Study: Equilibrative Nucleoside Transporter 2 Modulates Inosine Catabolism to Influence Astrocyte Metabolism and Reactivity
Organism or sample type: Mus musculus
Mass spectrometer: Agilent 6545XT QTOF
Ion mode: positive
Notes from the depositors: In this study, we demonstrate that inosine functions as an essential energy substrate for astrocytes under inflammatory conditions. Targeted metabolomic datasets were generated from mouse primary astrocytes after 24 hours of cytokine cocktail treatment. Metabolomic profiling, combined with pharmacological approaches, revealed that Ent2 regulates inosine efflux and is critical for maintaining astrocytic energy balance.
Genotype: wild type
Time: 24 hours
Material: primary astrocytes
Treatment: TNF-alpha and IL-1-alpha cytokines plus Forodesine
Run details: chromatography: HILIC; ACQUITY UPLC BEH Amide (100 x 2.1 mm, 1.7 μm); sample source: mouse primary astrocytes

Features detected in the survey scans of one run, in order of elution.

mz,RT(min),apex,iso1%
180.904,6.33,4.9e2,-
521.946,6.33,4.3e2,-
427.377,6.34,3.7e2,-
111.044,6.35,4.3e2,-
95.060,6.36,3.7e2,-
156.140,6.36,3.5e2,-
212.094,6.37,2.8e2,-
85.066,6.38,4.3e2,-
124.076,6.38,3.6e2,-
147.113,6.39,8.2e2,-
413.213,6.39,6.9e2,-
79.054,6.40,4.2e2,-
463.317,6.41,3.1e2,-
320.218,6.42,6.4e2,-
125.071,6.42,4.5e2,-
246.156,6.42,7.6e2,-
139.094,6.43,2.6e2,-
152.057,6.44,2.9e2,-
583.933,6.45,3.8e2,-
125.096,6.45,2.6e2,-
545.978,6.46,9.8e2,-
561.952,6.47,5.0e2,-
567.960,6.47,4.3e2,-
124.077,6.48,4.2e2,-
112.076,6.49,4.6e2,-
140.056,6.49,4.2e2,-
113.046,6.50,4.8e2,-
95.060,6.50,3.1e2,-
98.975,6.52,4.9e2,-
137.097,6.52,3.5e2,-
153.138,6.52,3.4e2,-
171.149,6.54,8.7e2,-
111.080,6.54,4.6e2,-
153.091,6.54,4.3e2,-
437.302,6.56,3.6e2,-
124.086,6.57,3.0e2,-
391.284,6.57,2.9e2,-
176.876,6.57,2.7e2,-
261.200,6.58,9.7e2,-
427.377,6.58,3.7e2,-
337.142,6.58,3.1e2,-
484.276,6.59,1.0e3,-
79.054,6.59,4.5e2,-
195.139,6.62,3.3e2,-
212.095,6.62,3.1e2,-
154.086,6.62,2.6e2,-
132.077,6.62,2.6e2,-
180.998,6.63,2.8e2,-
129.102,6.64,6.9e2,-
434.262,6.64,4.2e2,-
147.169,6.66,2.4e2,-
130.142,6.68,4.0e2,-
95.061,6.68,2.6e2,-
85.065,6.68,2.6e2,-
142.948,6.69,3.7e2,-
195.138,6.70,3.0e2,-
124.076,6.71,4.3e2,-
119.087,6.71,3.8e2,-
180.998,6.72,3.2e2,-
205.035,6.73,2.9e2,-
139.095,6.73,2.8e2,-
94.065,6.73,2.5e2,-
125.071,6.74,4.1e2,-
170.118,6.75,2.9e2,-
105.954,6.76,3.8e2,-
110.097,6.76,6.6e2,-
107.086,6.77,3.4e2,-
124.076,6.78,4.6e2,-
124.086,6.78,3.6e2,-
160.901,6.79,9.0e2,-
143.118,6.79,3.4e2,-
198.197,6.80,4.9e2,-
115.076,6.80,3.2e2,-
375.098,6.81,2.5e2,-
437.302,6.81,2.4e2,-
244.148,6.81,6.3e2,-
251.982,6.81,3.6e2,-
109.065,6.83,4.7e2,-
117.103,6.84,7.1e2,-
55.054,6.84,5.8e2,-
180.998,6.84,2.8e2,-
100.076,6.85,9.3e2,-
227.186,6.85,4.0e2,-
205.035,6.85,2.9e2,-
142.032,6.86,6.6e2,-
230.132,6.86,4.4e2,-
195.123,6.86,4.1e2,-
325.161,6.86,3.8e2,-
429.241,6.89,2.9e2,-
263.171,6.90,5.3e2,-
156.139,6.91,3.6e2,-
82.065,6.92,6.4e2,-
427.377,6.92,3.5e2,-
123.117,6.94,2.7e2,-
143.154,6.94,2.5e2,-
123.056,6.95,2.6e2,-
135.045,6.95,2.2e2,-
119.087,6.97,2.9e2,-
84.045,6.98,3.8e2,-
105.954,6.98,3.3e2,-
